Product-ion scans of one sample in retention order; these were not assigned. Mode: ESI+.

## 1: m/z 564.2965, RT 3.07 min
peaks <- data.frame(mass_to_charge = c(133.0821, 161.9625, 236.0037, 309.2798, 443.2229, 461.2365, 504.2751, 522.2928, 546.2881, 547.3497, 547.4138, 564.2973),
  rel = c(3, 3, 6, 17, 52, 12, 100, 2, 2, 6, 13, 38))

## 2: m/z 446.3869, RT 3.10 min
peaks <- data.frame(mass_to_charge = c(59.0625, 60.0657, 100.1149, 190.1406, 227.1945, 313.2863, 336.1826, 411.3236, 411.3544, 429.3572, 446.3839),
  rel = c(51, 13, 2, 1, 1, 3, 3, 4, 2, 4, 100))

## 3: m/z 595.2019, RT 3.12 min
peaks <- data.frame(mass_to_charge = c(59.0624, 59.0843, 217.0161, 238.9967, 239.0942, 256.9643, 320.9782, 339.2936, 401.1927, 407.2098, 441.1537, 449.2424, 488.0566, 510.2851, 515.1979, 533.2266, 535.2017, 535.2360, 535.2659, 535.3029, 595.2019),
  rel = c(23, 2, 10, 10, 8, 2, 3, 3, 98, 6, 3, 3, 17, 33, 7, 14, 22, 5, 31, 7, 100))

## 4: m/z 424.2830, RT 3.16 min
peaks <- data.frame(mass_to_charge = c(57.0719, 89.0605, 96.9926, 100.1165, 116.9640, 129.1344, 133.0821, 149.0264, 195.0282, 208.1781, 222.1253, 237.1496, 239.1496, 266.1491, 279.1604, 310.1398, 323.2247, 341.2463, 364.2581, 378.2704, 383.2450, 406.2006, 406.3030, 407.2566, 407.3356, 407.3719, 422.2624, 424.2811),
  rel = c(4, 6, 3, 3, 3, 3, 6, 15, 3, 3, 8, 33, 22, 16, 5, 2, 100, 12, 13, 3, 26, 3, 3, 3, 43, 5, 11, 95))

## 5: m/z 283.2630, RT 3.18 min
peaks <- data.frame(mass_to_charge = c(55.0553, 57.0729, 79.0531, 81.0704, 93.0702, 96.9500, 102.9707, 114.9619, 116.9702, 117.9717, 121.0993, 134.9810, 149.1310, 162.9912, 163.0308, 171.0219, 191.1806, 195.0357, 196.0391, 196.0525, 209.1933, 217.0143, 227.0810, 227.0910, 227.1087, 247.2352, 265.2581, 283.2614),
  rel = c(5, 7, 3, 4, 5, 15, 16, 100, 27, 4, 8, 6, 4, 30, 18, 20, 7, 22, 31, 9, 5, 13, 7, 6, 4, 6, 21, 35))

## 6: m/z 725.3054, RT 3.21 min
peaks <- data.frame(mass_to_charge = c(195.0379, 309.2157, 323.2176, 367.1748, 367.2758, 367.2943, 368.2818, 369.2818, 379.2863, 380.2888, 381.1848, 381.2873, 383.2515, 437.2603, 441.2019, 441.2299, 531.2898, 542.4424, 615.4791, 621.2401, 665.5466, 666.4321, 666.4431, 667.5153, 667.5355, 689.4703, 689.4971, 725.3109),
  rel = c(85, 9, 43, 6, 38, 22, 30, 30, 68, 100, 13, 93, 6, 10, 40, 10, 19, 8, 8, 12, 38, 9, 21, 34, 15, 13, 37, 39))

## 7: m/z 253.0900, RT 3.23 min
peaks <- data.frame(mass_to_charge = c(59.0624, 88.9370, 114.9525, 116.9680, 134.9777, 152.9879, 195.0360, 253.0912),
  rel = c(41, 3, 3, 73, 5, 3, 100, 11))

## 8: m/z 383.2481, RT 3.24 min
peaks <- data.frame(mass_to_charge = c(309.2029, 323.2249, 324.2288, 341.2357, 383.2521),
  rel = c(2, 100, 4, 12, 21))

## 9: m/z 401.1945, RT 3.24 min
peaks <- data.frame(mass_to_charge = c(85.0294, 141.0501, 240.2362, 289.0690, 301.1418, 311.2937, 312.2969, 323.2141, 340.3574, 341.3617, 341.3858, 360.2224, 365.3244, 383.3148, 383.3381, 401.1909),
  rel = c(1, 1, 1, 9, 2, 1, 1, 3, 5, 13, 1, 2, 1, 2, 1, 100))

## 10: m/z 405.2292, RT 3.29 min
peaks <- data.frame(mass_to_charge = c(67.0551, 75.0465, 83.0888, 84.0933, 109.1009, 116.9672, 131.0735, 134.9769, 195.0336, 195.0521, 211.1733, 217.0188, 224.8819, 240.2428, 314.2719, 323.2307, 327.3066, 345.2220, 371.0587, 387.2859, 388.3180, 405.2341),
  rel = c(3, 1, 2, 1, 1, 6, 2, 3, 15, 3, 3, 5, 1, 3, 6, 9, 4, 19, 1, 4, 17, 100))

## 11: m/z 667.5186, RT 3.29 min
peaks <- data.frame(mass_to_charge = c(309.2118, 323.2265, 327.2192, 341.2347, 341.2628, 383.2408, 607.4987, 625.5349, 649.5073, 650.3240, 667.5180),
  rel = c(19, 38, 5, 3, 2, 4, 28, 2, 2, 1, 100))

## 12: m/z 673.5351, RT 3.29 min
peaks <- data.frame(mass_to_charge = c(329.2418, 367.2803, 389.2616, 548.0345, 560.0648, 574.4058, 613.5000, 673.5310),
  rel = c(100, 17, 6, 3, 2, 2, 4, 52))

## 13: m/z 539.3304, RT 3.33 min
peaks <- data.frame(mass_to_charge = c(116.9676, 134.9799, 195.0357, 309.2112, 443.2679, 479.1779),
  rel = c(11, 2, 100, 3, 3, 2))

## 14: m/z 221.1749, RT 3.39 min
peaks <- data.frame(mass_to_charge = c(57.0738, 83.0004, 90.9526, 95.0966, 101.0095, 116.9712, 118.9874, 179.0898, 193.1771, 205.1532),
  rel = c(5, 41, 26, 7, 14, 100, 71, 18, 29, 39))

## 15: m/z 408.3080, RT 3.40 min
peaks <- data.frame(mass_to_charge = c(81.0194, 94.0271, 122.0562, 136.0730, 149.0222, 150.0892, 151.0961, 164.1041, 167.0351, 178.1195, 192.1380, 206.1134, 206.1536, 220.1681, 221.1759, 222.1859, 236.1622, 248.1635, 249.1709, 250.1776, 266.1732, 294.1667, 362.3020, 391.2903, 391.3417, 408.3094),
  rel = c(15, 8, 3, 4, 9, 6, 2, 6, 3, 9, 7, 2, 13, 12, 78, 5, 5, 7, 4, 100, 32, 7, 23, 4, 2, 51))

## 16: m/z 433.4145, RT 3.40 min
peaks <- data.frame(mass_to_charge = c(57.0370, 75.0452, 83.0878, 95.0869, 100.1126, 123.1133, 131.0720, 188.1003, 195.0352, 203.1206, 214.1297, 216.1352, 231.1503, 267.2541, 267.2694, 333.1990, 341.3034, 346.1797, 373.2571, 375.2088, 377.2248, 415.3419, 433.4157),
  rel = c(5, 3, 7, 3, 39, 3, 5, 8, 4, 3, 3, 15, 6, 4, 7, 3, 59, 3, 3, 4, 17, 100, 14))

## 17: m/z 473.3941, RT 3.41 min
peaks <- data.frame(mass_to_charge = c(59.0631, 70.0683, 88.0766, 116.9694, 134.9818, 193.1702, 195.0349, 237.0847, 237.0943, 244.1909, 279.0949, 293.0055, 353.2451, 413.2569, 473.3939),
  rel = c(3, 4, 80, 4, 2, 3, 25, 6, 3, 2, 20, 2, 3, 3, 100))

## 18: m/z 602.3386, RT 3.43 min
peaks <- data.frame(mass_to_charge = c(59.0629, 81.0243, 104.1045, 128.9518, 178.1184, 195.0365, 217.0187, 217.1004, 220.1712, 221.1770, 222.1808, 248.1579, 250.1798, 266.1721, 294.1718, 362.3014, 408.3073, 441.3478, 478.3219, 482.2231, 526.3671, 540.1815, 540.2693, 542.1704, 542.2593, 543.2709, 544.3827, 602.3475),
  rel = c(15, 13, 5, 4, 11, 36, 100, 2, 10, 51, 8, 3, 55, 44, 11, 41, 89, 3, 18, 17, 8, 6, 12, 12, 26, 8, 15, 63))

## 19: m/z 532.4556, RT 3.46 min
peaks <- data.frame(mass_to_charge = c(55.0565, 83.0873, 100.1128, 119.0849, 120.0868, 133.0815, 187.0287, 195.0021, 195.0320, 205.0420, 250.1871, 323.2302, 369.3392, 397.1960, 409.3286, 412.1934, 416.2861, 435.3626, 452.3919, 471.2893, 472.3076, 473.2610, 489.2972, 497.3823, 515.2907, 515.3580, 530.7541, 532.4485),
  rel = c(1, 2, 27, 4, 2, 1, 1, 1, 1, 1, 2, 1, 3, 2, 1, 1, 2, 2, 4, 3, 5, 1, 22, 1, 1, 2, 1, 100))

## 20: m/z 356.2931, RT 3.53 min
peaks <- data.frame(mass_to_charge = c(59.0617, 59.0680, 73.0344, 81.0754, 161.0983, 162.1021, 165.0470, 242.1850, 253.1423, 276.2896, 297.2796, 321.2776, 338.3145, 339.1704, 339.3277, 356.2929),
  rel = c(2, 2, 1, 2, 2, 1, 1, 1, 3, 3, 1, 3, 10, 1, 4, 100))

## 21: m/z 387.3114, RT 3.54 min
peaks <- data.frame(mass_to_charge = c(57.0713, 59.0628, 107.0828, 116.9691, 153.0779, 174.1348, 193.0225, 193.0577, 195.0366, 206.9270, 233.0363, 313.2603, 313.2863, 327.0859, 369.2260, 370.1269, 370.1554, 387.3140),
  rel = c(6, 10, 10, 15, 3, 13, 35, 28, 31, 11, 8, 9, 46, 36, 15, 15, 19, 100))

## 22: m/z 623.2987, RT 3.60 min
peaks <- data.frame(mass_to_charge = c(59.0625, 195.0348, 265.1403, 329.2358, 371.0585, 429.1027, 429.2152, 429.2518, 479.2592, 503.2928, 517.2339, 525.3800, 561.2609, 563.2989, 605.4424, 623.3019),
  rel = c(14, 14, 1, 2, 8, 1, 7, 1, 1, 3, 3, 3, 22, 8, 7, 100))

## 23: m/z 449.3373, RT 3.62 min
peaks <- data.frame(mass_to_charge = c(57.0701, 57.0786, 59.0626, 116.9645, 129.0544, 147.0677, 195.0278, 195.0436, 244.8220, 255.0028, 268.2737, 272.9728, 341.3182, 342.3106, 342.3296, 381.3013, 384.3084, 396.3176, 414.3308, 431.0254, 432.3420, 432.3656, 449.3326),
  rel = c(4, 4, 44, 9, 16, 4, 4, 16, 26, 3, 4, 4, 15, 97, 16, 7, 2, 19, 100, 7, 70, 7, 34))

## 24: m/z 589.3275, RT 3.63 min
peaks <- data.frame(mass_to_charge = c(59.0630, 100.1086, 100.1151, 149.0137, 195.0357, 201.0439, 279.0927, 395.0765, 395.2264, 508.9999, 529.3159, 589.3254),
  rel = c(18, 1, 3, 1, 2, 7, 5, 14, 3, 1, 3, 100))

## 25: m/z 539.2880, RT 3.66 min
peaks <- data.frame(mass_to_charge = c(213.0024, 405.2281, 419.2294, 465.2398, 479.2651, 497.2814, 539.2834),
  rel = c(6, 21, 3, 2, 100, 2, 28))

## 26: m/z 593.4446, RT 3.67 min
peaks <- data.frame(mass_to_charge = c(71.0874, 89.0595, 131.0670, 133.0816, 175.0957, 177.1078, 184.0741, 195.0381, 221.1410, 253.2896, 309.1948, 353.2324, 385.3585, 399.2524, 517.3150, 547.3179, 576.4085, 584.9268, 593.4395),
  rel = c(2, 2, 1, 5, 1, 3, 2, 3, 4, 2, 2, 3, 1, 1, 5, 1, 4, 15, 100))

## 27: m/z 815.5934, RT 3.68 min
peaks <- data.frame(mass_to_charge = c(323.2253, 341.2339, 341.3047, 397.2620, 415.2713, 457.2830, 663.5218, 681.5327, 755.5669, 815.5878),
  rel = c(28, 3, 2, 10, 6, 100, 9, 11, 40, 88))

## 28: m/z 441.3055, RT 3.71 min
peaks <- data.frame(mass_to_charge = c(157.0367, 175.0452, 381.2830, 382.3012, 382.3281, 383.2999, 383.3105, 406.2485, 423.3059, 424.3412, 441.3007),
  rel = c(1, 46, 7, 33, 4, 5, 11, 2, 8, 6, 100))

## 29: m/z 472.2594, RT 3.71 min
peaks <- data.frame(mass_to_charge = c(57.0741, 69.0663, 93.0845, 113.9483, 127.9677, 169.9805, 205.9959, 210.1199, 336.1847, 338.2018, 341.3031, 412.2437, 430.2635, 454.2413, 472.2566),
  rel = c(2, 2, 1, 3, 6, 8, 15, 3, 3, 61, 27, 15, 8, 17, 100))

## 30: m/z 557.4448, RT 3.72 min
peaks <- data.frame(mass_to_charge = c(131.0013, 223.0496, 245.1591, 323.2256, 341.2375, 378.2885, 415.2737, 557.4424),
  rel = c(3, 4, 10, 25, 2, 100, 10, 73))

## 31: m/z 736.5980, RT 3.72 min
peaks <- data.frame(mass_to_charge = c(245.1581, 267.2675, 268.2704, 269.2743, 323.2261, 341.3042, 342.3079, 343.3110, 359.3152, 360.3188, 361.3220, 376.3422, 377.3450, 378.2891, 378.3477, 378.7905, 415.2715, 557.4431, 557.9438, 736.5986),
  rel = c(5, 6, 7, 3, 7, 30, 42, 24, 40, 60, 38, 23, 35, 100, 23, 3, 6, 93, 5, 14))

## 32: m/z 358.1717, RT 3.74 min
peaks <- data.frame(mass_to_charge = c(152.0589, 175.1139, 185.0888, 228.0838, 247.0466, 298.3133, 341.0960),
  rel = c(9, 5, 3, 3, 3, 10, 100))

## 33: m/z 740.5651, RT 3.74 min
peaks <- data.frame(mass_to_charge = c(381.2976, 382.3015),
  rel = c(100, 99))

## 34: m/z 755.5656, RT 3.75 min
peaks <- data.frame(mass_to_charge = c(323.2242, 341.2389, 379.2535, 397.2711, 415.2716, 489.3148, 576.4092, 607.4940, 663.5264, 681.5303, 681.5589, 695.5544, 738.5690, 755.5657),
  rel = c(38, 5, 2, 100, 24, 5, 4, 2, 27, 32, 6, 3, 2, 91))

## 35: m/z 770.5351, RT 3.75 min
peaks <- data.frame(mass_to_charge = c(338.2028, 339.2027, 341.3049, 356.2115, 412.0629, 412.2419, 430.2356, 430.2588, 622.4725, 623.4764, 678.4781, 678.5231, 679.4995, 695.5004, 696.5026, 697.5062, 710.5544, 752.3389, 752.5117, 752.5499, 752.6234),
  rel = c(51, 13, 16, 6, 9, 7, 11, 3, 5, 5, 25, 6, 17, 9, 89, 100, 32, 9, 22, 6, 12))

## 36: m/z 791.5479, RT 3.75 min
peaks <- data.frame(mass_to_charge = c(323.2242, 341.2365, 397.2635, 415.2735, 433.2391, 489.3066, 606.5505, 663.5209, 681.5308, 755.5685, 789.0026, 791.5467),
  rel = c(24, 3, 12, 11, 10, 3, 3, 17, 24, 37, 1, 100))

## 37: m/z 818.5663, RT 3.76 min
peaks <- data.frame(mass_to_charge = c(323.2267, 341.2373, 397.2633, 415.2738, 459.2882, 460.2581, 478.2687, 633.5877, 663.5269, 681.5293, 682.5317, 755.5729, 756.5734, 818.5671),
  rel = c(18, 2, 6, 2, 2, 72, 2, 1, 2, 3, 1, 5, 3, 100))

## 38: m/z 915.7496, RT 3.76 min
peaks <- data.frame(mass_to_charge = c(378.2890, 557.4427, 557.9459, 736.5988),
  rel = c(46, 100, 4, 24))

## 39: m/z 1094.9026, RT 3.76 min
peaks <- data.frame(mass_to_charge = c(359.3142, 360.3220, 376.3413, 377.3414, 378.2907, 557.4424, 557.9444, 734.2203, 736.5964, 737.1006, 915.7520),
  rel = c(3, 3, 5, 4, 28, 100, 11, 2, 30, 4, 8))

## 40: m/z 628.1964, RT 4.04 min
peaks <- data.frame(mass_to_charge = c(73.0479, 207.0316, 223.0641, 241.0732, 266.9984, 281.0505, 297.0818, 341.0198, 355.0697, 371.1016, 389.1072, 429.0879, 445.1194, 593.1580, 611.1605, 611.2942, 628.1952),
  rel = c(3, 7, 24, 3, 19, 18, 7, 20, 87, 100, 2, 15, 27, 7, 4, 5, 55))

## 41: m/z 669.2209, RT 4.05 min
peaks <- data.frame(mass_to_charge = c(59.0621, 195.0359, 339.1015, 429.2287, 502.9054, 503.2204, 545.2726, 548.9670, 551.1744, 650.9650, 669.2231),
  rel = c(26, 3, 2, 1, 1, 1, 3, 7, 1, 2, 100))

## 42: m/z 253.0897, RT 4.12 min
peaks <- data.frame(mass_to_charge = c(59.0624, 88.9380, 114.9530, 116.9679, 134.9782, 152.9897, 195.0359, 253.0870),
  rel = c(41, 2, 3, 64, 7, 3, 100, 11))

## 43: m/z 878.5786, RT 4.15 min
peaks <- data.frame(mass_to_charge = c(195.0361, 415.1721, 471.2355, 527.2986, 563.2290, 563.2492, 581.2339, 583.3587, 619.2662, 619.2867, 637.2990, 637.3234, 639.4053, 675.3272, 675.3482, 693.3613, 693.4160, 731.3965, 731.4297, 749.4296, 749.4603, 787.4869, 805.5021, 818.4788, 843.5307, 843.5604, 861.5313, 878.5747),
  rel = c(1, 7, 13, 15, 10, 1, 12, 7, 3, 3, 8, 3, 1, 1, 6, 11, 2, 3, 5, 15, 1, 2, 6, 2, 4, 2, 4, 100))

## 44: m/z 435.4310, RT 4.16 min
peaks <- data.frame(mass_to_charge = c(83.0859, 83.1058, 100.1124, 116.9722, 195.0349, 314.9880, 326.3156, 344.3225, 353.2630, 400.3341, 400.3575, 435.4317),
  rel = c(3, 4, 100, 5, 22, 56, 17, 12, 12, 22, 3, 66))

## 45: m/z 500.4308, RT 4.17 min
peaks <- data.frame(mass_to_charge = c(55.0581, 83.0878, 100.1131, 127.0625, 337.2360, 374.9698, 465.2914, 470.3557, 500.4325),
  rel = c(5, 10, 90, 5, 6, 31, 7, 7, 100))

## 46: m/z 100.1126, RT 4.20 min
peaks <- data.frame(mass_to_charge = c(53.0401, 54.8907, 55.0570, 83.0872, 100.1140),
  rel = c(3, 2, 100, 70, 52))

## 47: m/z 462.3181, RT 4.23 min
peaks <- data.frame(mass_to_charge = c(59.0619, 73.0469, 207.0314, 267.0062, 268.1420, 281.0497, 312.9990, 324.9834, 325.0350, 341.0182, 359.0540, 367.3395, 403.1418, 403.1569, 403.3642, 427.3272, 429.0894, 445.1052, 445.1350, 445.3300, 445.3643, 462.3129),
  rel = c(49, 3, 4, 4, 4, 2, 13, 21, 24, 30, 2, 5, 5, 7, 8, 26, 37, 14, 14, 8, 5, 100))

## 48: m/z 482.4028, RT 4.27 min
peaks <- data.frame(mass_to_charge = c(85.0301, 89.0594, 133.0855, 177.1147, 195.0364, 195.1222, 196.0410, 216.0611, 223.0681, 281.0547, 283.0502, 283.1774, 284.0605, 285.0367, 323.2185, 341.2926, 341.3078, 367.2905, 394.4056, 423.3094, 424.3069, 441.3356, 465.3707, 465.3950, 465.4679),
  rel = c(3, 20, 28, 7, 8, 2, 6, 3, 4, 5, 6, 100, 3, 3, 6, 13, 13, 4, 2, 19, 3, 6, 38, 17, 6))

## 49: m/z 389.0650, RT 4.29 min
peaks <- data.frame(mass_to_charge = c(116.9681, 134.9778, 195.0359, 329.0085, 371.0548, 389.0640),
  rel = c(31, 5, 100, 2, 17, 6))

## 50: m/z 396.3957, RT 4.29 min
peaks <- data.frame(mass_to_charge = c(55.0586, 57.0749, 59.0624, 100.1128, 101.0613, 113.1309, 149.0233, 249.0761, 260.7317, 261.1482, 295.2047, 309.0378, 336.3213, 338.3380, 361.2057, 379.2080, 379.2354, 379.3105, 396.3952),
  rel = c(4, 4, 58, 5, 12, 7, 100, 6, 4, 12, 3, 6, 4, 4, 3, 40, 9, 6, 33))

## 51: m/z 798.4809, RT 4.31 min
peaks <- data.frame(mass_to_charge = c(100.1144, 119.0846, 133.0633, 184.0716, 285.1653, 405.1991, 413.2201, 431.2264, 521.4543, 539.2897, 563.2758, 565.2954, 565.3062, 699.3735, 738.1310, 740.2088, 780.5669, 781.4850, 781.5135, 798.4805),
  rel = c(2, 5, 1, 1, 1, 1, 1, 3, 18, 3, 1, 2, 2, 13, 1, 2, 1, 1, 1, 100))

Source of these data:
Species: Mus musculus
Study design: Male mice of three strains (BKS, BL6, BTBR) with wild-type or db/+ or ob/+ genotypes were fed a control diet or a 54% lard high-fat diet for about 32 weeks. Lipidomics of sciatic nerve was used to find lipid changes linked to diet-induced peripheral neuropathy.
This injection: material: sciatic nerve; genotype: wild type; strain: BTBR; time: 36 weeks of age; treatment: high-fat diet (54% kcal lard); method: QTOF positive mode
Project: Metabolomics Workbench ST000780 - GNPS - High fat diet and sciatic nerves functions
Tags: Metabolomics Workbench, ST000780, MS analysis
